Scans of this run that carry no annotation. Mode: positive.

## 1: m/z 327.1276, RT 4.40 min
LARGE, above 20% of base peak: m/z 98.9883, 196.0232, 286.0390, 86.0985, 156.9667, 170.0538, 200.9812, 268.0253, 154.9344, 204.0410, 286.1840
SMALL, below 20%: m/z 83.9783, 95.0887, 102.9578, 116.9915, 132.0814, 133.1479, 138.0259, 140.0077, 154.0644, 174.0336, 179.0359, 182.0193, 184.9509, 187.0228, 188.0119, 192.9657, 198.9660, 210.0040, 212.9510, 214.0311, 214.9244, 220.0372, 222.0494, 225.0099, 226.0208

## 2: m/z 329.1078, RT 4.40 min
LARGE, above 20% of base peak: m/z 98.9869, 214.9635, 215.9620, 170.0575, 188.0119, 186.9594, 220.9910, 222.0389
SMALL, below 20%: m/z 44.0494, 56.9702, 72.0852, 72.9649, 80.9816, 109.0004, 109.9915, 114.9604, 151.0528, 152.0614, 153.0283, 176.0361, 190.0039, 192.9853, 196.9945, 198.0452, 198.9580, 200.0001, 205.9909, 213.9736, 220.0247, 223.1145, 228.0112, 230.0807, 231.0175, 233.0126, 242.1076, 244.0182

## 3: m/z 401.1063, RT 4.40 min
LARGE, above 20% of base peak: m/z 341.0908, 401.1028, 86.0998, 98.9883, 192.0064, 222.0996, 252.0523, 270.0192
SMALL, below 20%: m/z 151.0562, 187.0555, 214.9615, 226.0145, 229.1607, 250.0127, 254.0756, 256.0800, 256.9848, 258.9667, 272.1155, 280.9822, 286.0294, 288.0319, 297.9400, 298.1001, 300.0517, 305.9301, 315.1376, 328.0227, 330.0826, 333.9930, 337.1053, 339.1029, 373.9802, 383.1677, 384.7621, 282.0692

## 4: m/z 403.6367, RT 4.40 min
LARGE, above 20% of base peak: m/z 338.0814, 270.9831, 346.0244, 53.9108, 82.9371, 86.0972, 94.1154, 133.0328, 150.0578, 181.0574, 214.9697, 254.0868, 257.0389, 263.9410, 271.9857, 273.0599, 297.9691, 300.0663, 302.1514, 314.0607, 321.1259, 321.9701, 328.0609, 329.1130, 341.0778, 341.8699, 352.0474, 353.0607, 362.0426, 363.0461, 363.9973, 383.1429, 383.9906, 401.1140, 300.6972, 300.8385

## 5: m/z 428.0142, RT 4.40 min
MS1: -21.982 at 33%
LARGE, above 20% of base peak: m/z 346.0087, 270.0215, 132.1024, 214.9615, 256.9713, 286.0532, 364.0241, 428.0080
SMALL, below 20%: m/z 43.0524, 98.9757, 142.0471, 144.9393, 150.0372, 166.0622, 174.8466, 207.8994, 230.1105, 248.0433, 296.9559, 297.1036, 298.0419, 301.7558, 314.6936, 322.7650, 327.0842, 328.0482, 329.0620, 331.0817, 338.1098, 338.2623, 343.0974, 348.0639, 368.0114, 387.0370, 387.1531, 408.0992

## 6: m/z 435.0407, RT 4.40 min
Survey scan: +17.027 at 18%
LARGE, above 20% of base peak: m/z 435.0437, 303.9961, 304.1407, 332.0259, 417.0768, 375.0762, 285.9819, 290.0245, 345.9983, 360.0159
SMALL, below 20%: m/z 218.1546, 240.2263, 246.0112, 252.1170, 253.9748, 256.9691, 261.0606, 270.0123, 283.0331, 288.0533, 303.1440, 314.9056, 315.0677, 330.0851, 336.0328, 339.0822, 341.8335, 344.0144, 357.0515, 359.0086, 387.0398, 391.0981, 393.9548, 313.0752, 340.8780, 342.4158

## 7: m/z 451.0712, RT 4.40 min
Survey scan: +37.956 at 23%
LARGE, above 20% of base peak: m/z 451.0703, 328.0456, 181.9605, 188.0158, 261.9833, 319.1118, 320.1244, 331.0356, 360.0052, 391.0814, 435.0584
SMALL, below 20%: m/z 189.8935, 214.1607, 250.1260, 252.0523, 285.9867, 302.0292, 304.0059, 305.0065, 305.9743, 313.0330, 326.0277, 339.0874, 347.0945, 348.9743, 355.0758, 356.0590, 359.0033, 372.8993, 374.0128, 375.0354, 377.0276, 379.0523, 408.3717, 410.0462, 433.7520

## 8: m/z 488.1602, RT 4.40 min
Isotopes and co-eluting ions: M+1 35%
LARGE, above 20% of base peak: m/z 345.9983, 357.0700, 40.9801, 132.1040, 174.1931, 188.9303, 211.0889, 274.9372, 296.9099, 309.7643, 311.1709, 314.1305, 328.0329, 330.0264, 332.0951, 339.0641, 341.2050, 348.0219, 358.0746, 365.1539, 368.0384, 375.0545, 387.0342, 388.9692, 393.0822, 397.4073, 406.1255, 416.7526, 426.0680, 428.0080, 429.9378, 447.0618, 451.0853, 458.0788, 459.1562
SMALL, below 20%: m/z 88.9820

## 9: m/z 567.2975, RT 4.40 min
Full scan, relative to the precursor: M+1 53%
LARGE, above 20% of base peak: m/z 488.1731, 434.2556, 507.1112, 567.2993, 86.1011, 136.0861, 349.1555, 462.2632
SMALL, below 20%: m/z 57.9267, 174.0558, 228.1492, 273.1226, 299.1225, 307.7345, 321.1637, 321.3803, 333.1972, 343.9231, 346.0087, 360.2159, 363.2228, 391.2259, 402.6805, 404.2246, 416.2363, 417.0940, 417.2433, 418.0619, 435.1434, 436.1026, 440.9585, 485.1162, 486.0453, 486.6558, 502.0508, 504.1754

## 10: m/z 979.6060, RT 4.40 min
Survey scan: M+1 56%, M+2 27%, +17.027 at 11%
LARGE, above 20% of base peak: m/z 979.5992
SMALL, below 20%: m/z 145.0544, 235.0766, 323.2903, 384.9303, 405.1519, 427.5197, 430.3692, 507.0796, 515.7208, 536.6320, 563.2829, 567.2892, 568.8802, 613.1060, 651.2139, 660.2684, 722.8666, 747.5587, 777.0076, 786.5720, 789.1360, 815.5156, 820.0208, 824.1994, 861.7032, 914.1361, 918.6670, 920.1627, 949.1895, 949.6052, 950.0946, 957.6687, 626.2916, 711.7892, 723.8418

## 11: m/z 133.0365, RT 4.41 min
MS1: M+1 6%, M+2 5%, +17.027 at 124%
LARGE, above 20% of base peak: m/z 87.1029, 61.0120, 44.0512, 70.0746, 41.0404, 44.9814, 58.9959, 42.0449
SMALL, below 20%: m/z 72.0053, 58.0616, 70.9988, 86.0972, 40.0285, 43.0561, 53.0403, 69.0723, 57.0593, 49.0115, 56.0521, 74.9944, 77.0098, 85.0156, 45.9927, 46.9960, 60.0498, 62.9214, 74.0735, 91.0218, 40.9216, 41.9202, 43.9180, 54.9268, 73.0141, 75.9063, 78.0033, 80.0170

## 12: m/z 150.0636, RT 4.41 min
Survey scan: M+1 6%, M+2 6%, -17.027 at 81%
LARGE, above 20% of base peak: m/z 61.0120, 56.0511
SMALL, below 20%: m/z 74.0263, 87.0268, 44.9805

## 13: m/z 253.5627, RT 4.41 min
LARGE, above 20% of base peak: m/z 56.9660, 69.0723, 81.9990, 98.9771, 104.0573, 118.9529, 188.0119, 61.0087, 83.9783, 86.1050, 87.0229, 102.9564, 112.0037, 121.9932, 125.0294, 125.9410, 140.0077, 141.0456, 142.0136, 144.0186, 145.9749, 156.9508, 160.0204, 163.9806, 170.0557, 171.0413, 172.0370, 184.9490, 159.1735, 161.9963, 163.0766, 164.9575, 166.9617, 167.8454, 169.0657, 171.1975

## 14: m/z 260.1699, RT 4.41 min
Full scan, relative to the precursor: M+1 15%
LARGE, above 20% of base peak: m/z 98.9785
SMALL, below 20%: m/z 86.0972, 130.0541, 84.0453, 147.0790, 54.9872, 116.9869, 158.9998

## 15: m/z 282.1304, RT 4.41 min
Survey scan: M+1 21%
LARGE, above 20% of base peak: m/z 150.0819, 98.9785
SMALL, below 20%: m/z 240.9937, 86.0998, 57.0710, 61.0131, 98.0635, 117.0356, 120.0837, 123.0807, 130.0525, 132.1024, 176.0100, 178.0369, 188.0177

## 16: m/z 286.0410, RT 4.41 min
LARGE, above 20% of base peak: m/z 154.9396, 150.0854, 184.9490, 204.0410, 56.9670, 70.0652, 98.9757, 119.0771, 147.0176, 156.9543, 172.9563, 186.0324, 241.0133, 268.0184, 67.9823, 86.0959, 140.9188, 145.0002, 158.0355, 172.0076, 173.0986, 176.0398, 196.9826, 223.0830, 240.1000, 266.0090, 286.0390
SMALL, below 20%: m/z 154.0784, 159.0122, 160.0666, 160.9997, 170.0648, 174.0299, 182.9743, 187.9349, 190.0136

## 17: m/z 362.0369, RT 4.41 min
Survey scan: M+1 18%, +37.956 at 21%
LARGE, above 20% of base peak: m/z 256.9713, 214.9615, 98.9771, 190.0098, 260.9721, 302.1612, 270.9784, 321.1083, 362.0373, 154.9344, 170.0575, 171.0578, 172.9507, 188.0659, 230.0764, 231.0858, 269.9638, 274.9815
SMALL, below 20%: m/z 102.9564, 108.0122, 116.0055, 130.9451, 153.0248, 154.0330, 185.0675, 189.0694, 196.0567, 196.9471, 208.0372, 217.0517, 218.9150, 225.9870, 227.0678, 241.9786, 242.9502, 256.1429

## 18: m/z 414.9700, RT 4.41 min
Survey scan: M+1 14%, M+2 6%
LARGE, above 20% of base peak: m/z 256.9736
SMALL, below 20%: m/z 312.0789, 314.0707, 357.1258, 169.1369, 214.9635, 270.0769, 289.0584, 302.1587, 329.1156, 355.1023, 86.0932, 98.9799, 175.0901, 186.0074, 186.1953, 190.0078, 197.1286, 200.9792, 201.0967, 216.9586, 227.0784, 244.0226, 245.0269, 262.2928, 264.0460, 266.0594, 274.9861, 278.9622, 296.9656, 313.0678, 320.1093, 320.3306, 332.0182, 372.1560, 386.0395

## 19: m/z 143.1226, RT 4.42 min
LARGE, above 20% of base peak: m/z 83.0011, 111.0124, 55.9554, 57.9888, 60.9593, 101.0092, 101.9507, 40.9882, 43.0192, 43.9068, 44.0503, 54.9549, 56.0774, 56.9829, 62.0228, 71.9588, 72.8857, 73.9490, 81.9634, 85.0001, 85.1193, 85.9212, 86.0867, 89.1106, 90.8757, 91.9170, 95.9898, 99.9288, 103.0091, 104.0516, 106.0740, 109.8972, 112.0067, 112.1108, 112.9994, 113.1354

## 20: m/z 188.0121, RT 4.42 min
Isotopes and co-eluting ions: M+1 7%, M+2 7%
LARGE, above 20% of base peak: m/z 118.0687
SMALL, below 20%: m/z 143.0808, 81.9977, 146.0649, 144.0861, 115.0584, 56.9670, 72.0828, 79.9843, 86.9587, 91.0580, 98.9576, 100.0890, 102.9336, 103.0562, 103.9298, 105.9438, 117.0675, 142.0756, 146.9222, 40.0409, 65.9570, 76.0974, 77.0369, 84.0839, 87.9088, 95.1078, 111.0657, 112.1227, 119.8913, 128.0505, 132.0813, 170.0722, 171.0835, 58.0702, 58.9441

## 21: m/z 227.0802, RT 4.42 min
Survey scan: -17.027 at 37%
LARGE, above 20% of base peak: m/z 98.9771, 113.0039, 84.9988, 103.0148, 123.9741, 82.0308, 83.9757, 97.9897, 99.9808, 103.9570, 126.0198, 153.0300, 165.9988, 139.9594, 141.0205, 141.8780, 142.9934, 144.0406, 144.9714, 146.8643, 148.8586, 150.0595, 152.0459, 154.9431, 161.9015, 162.0141, 167.0125, 170.0538, 171.0835, 172.9563, 190.0737, 192.0571, 193.2157, 194.1056, 197.9483, 198.0591

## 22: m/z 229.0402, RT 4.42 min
LARGE, above 20% of base peak: m/z 81.9952, 56.9660, 103.9269, 146.9239, 142.0052, 70.0664, 86.0998, 94.0023, 118.9499
SMALL, below 20%: m/z 79.9843, 86.9600, 112.0096, 170.0538, 69.0747, 71.9517, 83.9770, 84.9962, 95.9774, 98.9604, 100.9400, 102.9578, 109.9930, 116.0752, 119.8990, 144.0136, 55.9575, 72.9361, 87.9312, 95.0106, 96.9450, 99.9808, 108.0181, 111.0153, 114.9800, 120.0914, 124.0492

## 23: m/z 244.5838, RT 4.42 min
LARGE, above 20% of base peak: m/z 102.9692, 67.9823, 56.9638, 101.0134, 142.0404, 186.0305
SMALL, below 20%: m/z 72.9601, 82.0016, 82.9972, 83.9744, 98.9576, 190.0311, 58.9991, 70.0640, 80.0522, 97.9688, 106.9036, 108.0151, 111.0153, 112.9233, 113.0592, 114.9891, 116.9717, 118.9514, 120.0145, 121.9901, 124.0117, 130.0477, 140.0443, 143.9664, 144.9697, 147.0159, 152.1967, 160.0417, 160.9943, 170.0245

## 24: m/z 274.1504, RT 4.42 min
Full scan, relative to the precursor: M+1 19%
LARGE, above 20% of base peak: m/z 124.0555, 142.0672, 168.0913, 86.0985, 214.1052
SMALL, below 20%: m/z 81.0473, 82.9998, 196.0882, 44.0522, 67.9904, 97.0640, 98.9827, 100.0271, 111.0079, 114.0596, 144.0186, 146.0004, 153.0822, 154.0295, 191.9967, 197.0793, 56.9681, 86.9495, 90.0550, 107.0504, 112.0096, 113.0099, 121.8319, 135.0716, 136.0337, 141.0189, 155.0463, 156.0261, 170.0575, 173.0709, 178.0256

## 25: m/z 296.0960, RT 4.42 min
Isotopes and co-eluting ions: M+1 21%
LARGE, above 20% of base peak: m/z 149.0249, 164.0490, 86.0985, 124.0602, 154.0732, 168.0931, 172.0905, 186.0305, 225.0963
SMALL, below 20%: m/z 56.9660, 57.0721, 58.0659, 78.9882, 98.9813, 99.9836, 114.9273, 115.0388, 126.0798, 142.0655, 146.0360, 163.0085, 169.0163, 170.0538, 173.0764, 179.0321, 228.0048, 279.1313, 280.6925, 283.8588, 53.0035, 53.9892, 207.0795, 208.1021, 209.0235, 211.1481, 212.0476

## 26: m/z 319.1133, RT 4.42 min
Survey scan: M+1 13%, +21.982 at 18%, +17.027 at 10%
LARGE, above 20% of base peak: m/z 188.0119, 81.9990, 56.9638
SMALL, below 20%: m/z 170.0557, 93.9982, 102.9578, 118.9529, 142.0069, 44.0512, 86.0959, 109.9960, 115.9874, 119.9190, 120.9369, 142.9799, 144.0203, 164.0508, 167.9346, 195.9622, 114.9619, 122.0383, 128.9570, 132.1024, 136.0632, 153.0265, 154.0278, 157.0565, 160.0044, 162.0231, 164.9521, 173.0505, 176.0566, 179.0396, 185.0656, 196.9530, 199.0572

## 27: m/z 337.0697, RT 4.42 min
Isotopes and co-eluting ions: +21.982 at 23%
LARGE, above 20% of base peak: m/z 188.0139, 56.9660, 182.0876, 102.9535, 154.0906
SMALL, below 20%: m/z 183.0066, 82.0016, 86.0985, 104.0573, 119.9206, 132.0587, 139.9844, 142.0036, 172.0352, 185.0217, 198.0967, 206.0090, 296.0919, 136.9564, 144.0237, 146.9648, 156.0542, 159.9831, 161.9533, 167.0125, 176.0454, 181.0839, 190.0059, 190.9330, 196.1492, 204.0410, 208.0129, 210.9949, 212.0680, 214.9738, 215.9537

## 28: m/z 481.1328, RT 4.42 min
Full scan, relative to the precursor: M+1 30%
LARGE, above 20% of base peak: m/z 399.1265, 481.1345, 252.0590, 256.9848, 188.0119, 274.9815, 323.1362, 338.9787, 398.9833, 403.1008, 421.0700, 451.1270
SMALL, below 20%: m/z 77.9338, 82.0028, 182.0914, 206.0252, 290.9467, 311.0618, 335.2578, 358.8249, 368.0357, 377.0330, 380.0023, 381.1100, 397.1187, 401.1196, 416.1302, 417.1400, 419.0509, 440.1827, 446.2004, 450.3513, 351.3859, 353.0422, 355.0837, 355.3539

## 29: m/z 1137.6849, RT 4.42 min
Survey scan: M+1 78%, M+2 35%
LARGE, above 20% of base peak: m/z 1137.6926
SMALL, below 20%: m/z 399.1293, 481.1499, 137.9005, 165.1778, 256.9623, 267.1563, 297.8599, 303.8050, 316.7263, 362.9872, 364.1153, 405.0189, 427.0258, 449.3974, 528.7824, 533.1315, 575.1050, 684.8469, 801.9949, 889.7455, 905.7084, 958.5431, 1077.0234, 1097.6453, 1107.2157, 1107.7722, 712.1642, 712.4680, 716.4198, 722.9497, 726.5704, 731.7695, 734.0409, 738.5446, 739.7557

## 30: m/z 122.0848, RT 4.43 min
LARGE, above 20% of base peak: m/z 56.0521, 57.0349, 41.0395
SMALL, below 20%: m/z 68.0530, 105.1324, 40.0160, 42.9639, 44.0167, 50.9729, 52.0167, 53.9954, 55.0372, 55.9375, 69.0326, 72.0816, 73.0273, 74.0614, 74.9713, 81.9888, 83.9924, 86.0672, 87.0504, 91.9938, 93.0590, 95.1147, 95.9691, 97.8562, 98.9981, 99.8740, 103.0819, 104.8732, 108.8654, 116.0661, 119.0557, 120.0807

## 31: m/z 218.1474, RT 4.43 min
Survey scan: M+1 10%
LARGE, above 20% of base peak: m/z 85.0312
SMALL, below 20%: m/z 60.0825, 57.0339

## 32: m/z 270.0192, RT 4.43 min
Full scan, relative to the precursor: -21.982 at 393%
LARGE, above 20% of base peak: m/z 81.9977, 188.0100, 56.9670, 98.9771, 142.0019, 102.9549, 112.0096, 170.0538
SMALL, below 20%: m/z 104.1089, 206.0191, 93.9996, 103.9283, 109.9915, 115.9874, 118.9514, 119.9560, 120.0807, 138.9620, 86.9613, 100.9442, 127.9917, 136.0845, 137.0485, 139.9844, 144.0186, 156.9772, 124.0117, 125.0499, 126.9983, 133.1106, 134.9442, 140.9805, 146.9307, 152.0355, 154.9413, 156.0015

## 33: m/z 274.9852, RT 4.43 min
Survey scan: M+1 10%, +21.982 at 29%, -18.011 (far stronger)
LARGE, above 20% of base peak: m/z 98.9771, 102.9721, 124.0539
SMALL, below 20%: m/z 82.0028, 86.0985, 103.9269, 125.0546, 154.0854, 155.0288, 169.0949, 188.0119, 214.9697, 215.1037, 60.9604, 71.9540, 74.9275, 84.0002, 87.0924, 104.1147, 116.9884, 126.0656, 136.9515, 142.0052, 143.0673, 144.0288, 147.0006, 157.0283, 158.9431, 167.0906, 168.0931, 170.0612, 172.9544, 174.0484, 175.0920, 180.0452, 181.9966

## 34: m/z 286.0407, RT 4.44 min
LARGE, above 20% of base peak: m/z 204.0490, 176.0417, 154.9344, 172.9489, 56.9660, 67.9811, 98.9771, 147.0176, 184.9471, 241.0111, 70.0687, 119.0725, 156.9543, 170.0557, 268.0299, 83.9796, 86.1011, 112.9277, 150.0079, 154.0801, 160.9890, 186.0400, 227.0721, 240.0717, 283.1371
SMALL, below 20%: m/z 125.0530, 126.0782, 133.0036, 136.0501, 138.0804, 139.0432, 144.9951, 148.9923, 173.0930, 174.0280, 182.9362

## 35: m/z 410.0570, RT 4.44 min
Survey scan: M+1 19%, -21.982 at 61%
LARGE, above 20% of base peak: m/z 328.0482, 214.9615
SMALL, below 20%: m/z 346.0662, 252.0657, 410.0547, 86.0972, 232.9718, 369.1203, 132.1088, 198.9600, 204.0410, 238.0205, 348.0482

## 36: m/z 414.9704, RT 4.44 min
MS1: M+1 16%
LARGE, above 20% of base peak: m/z 256.9713
SMALL, below 20%: m/z 328.0507, 270.0631, 314.0682, 98.9757, 274.9791, 312.0714, 357.1178, 70.0652, 214.9697, 243.0619, 244.0313, 329.1309, 333.0690, 355.0864, 398.1276, 106.0422, 147.0824, 169.1333, 183.8231, 198.9660, 201.1346, 212.9879, 238.0053, 240.9958, 245.0071, 252.0836, 256.1834, 268.0276, 272.0622, 283.0685, 284.1098, 289.0679, 296.9220, 313.0653, 313.9362

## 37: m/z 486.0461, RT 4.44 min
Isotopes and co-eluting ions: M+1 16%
LARGE, above 20% of base peak: m/z 328.0482, 256.9713
SMALL, below 20%: m/z 214.9635, 185.0962, 290.0771, 312.9335, 346.1054, 384.9606, 140.9438, 154.0871, 157.9189, 169.1406, 244.0269, 277.0735, 281.8049, 314.0233, 321.0554, 327.3257, 329.1105, 333.7927, 337.1312, 354.0411, 355.1102, 355.8760, 363.0434, 366.0836, 372.9698, 390.3063, 402.9879, 404.1144, 442.1250, 445.1502, 327.2036, 331.0254, 331.3016, 332.6844

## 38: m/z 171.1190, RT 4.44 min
LARGE, above 20% of base peak: m/z 89.0761, 93.0590, 68.0541, 70.0675, 72.0470, 83.0548, 87.9812, 91.0540, 91.8914, 125.0734, 43.0616, 43.9506, 49.0410, 53.0117, 56.0006, 56.9713, 62.9604, 63.9287, 67.0964, 69.0688, 109.8913, 115.0734, 119.9359, 121.0327, 124.0273, 127.1282, 129.8298, 130.8277, 131.9070, 135.1075, 138.9554, 140.8887, 143.0908, 143.9427, 145.8883, 146.1634

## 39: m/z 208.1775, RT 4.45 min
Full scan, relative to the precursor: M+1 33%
LARGE, above 20% of base peak: m/z 208.1750, 193.1551, 84.9988
SMALL, below 20%: m/z 113.0039, 59.0488, 106.9689, 126.0261, 178.1250, 192.1486, 41.0260, 43.0063, 45.9937, 56.0574, 69.0735, 82.0003, 102.9863, 103.8639, 170.0538, 138.1217, 139.0332, 141.0339, 142.8757, 143.0656, 146.1889, 147.8760, 148.1033, 149.8409, 151.1858, 152.8249, 155.1898, 156.0577, 158.0390, 158.8173, 159.0211, 162.1304, 162.9474

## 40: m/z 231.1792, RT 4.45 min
LARGE, above 20% of base peak: m/z 98.9785, 185.1688
SMALL, below 20%: m/z 56.9691, 99.9807, 231.1798, 124.0789, 154.9501, 170.0556, 54.9903, 55.9848, 58.0680, 60.0846, 60.8924, 70.0299, 77.9896, 82.9831, 87.0819, 105.9206, 109.0224, 117.0842, 120.0760, 120.9446, 125.0530, 144.0355, 172.9119, 178.8516, 196.9708, 42.0677, 43.9543, 45.0351, 46.9267, 165.0459, 167.0034, 170.9310, 171.0633, 172.0425

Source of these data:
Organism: Homo sapiens
Mass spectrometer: ABI Sciex 6600 TripleTOF
Genotype: YEATS4 knockdown
Strain: MCF-7
Material: breast cancer cells
Sample: chromatography: Reversed phase; ACQUITY UPLC BEH Amide (100 x 2.1mm,1.7um); sample source: MCF-7 cell
Study: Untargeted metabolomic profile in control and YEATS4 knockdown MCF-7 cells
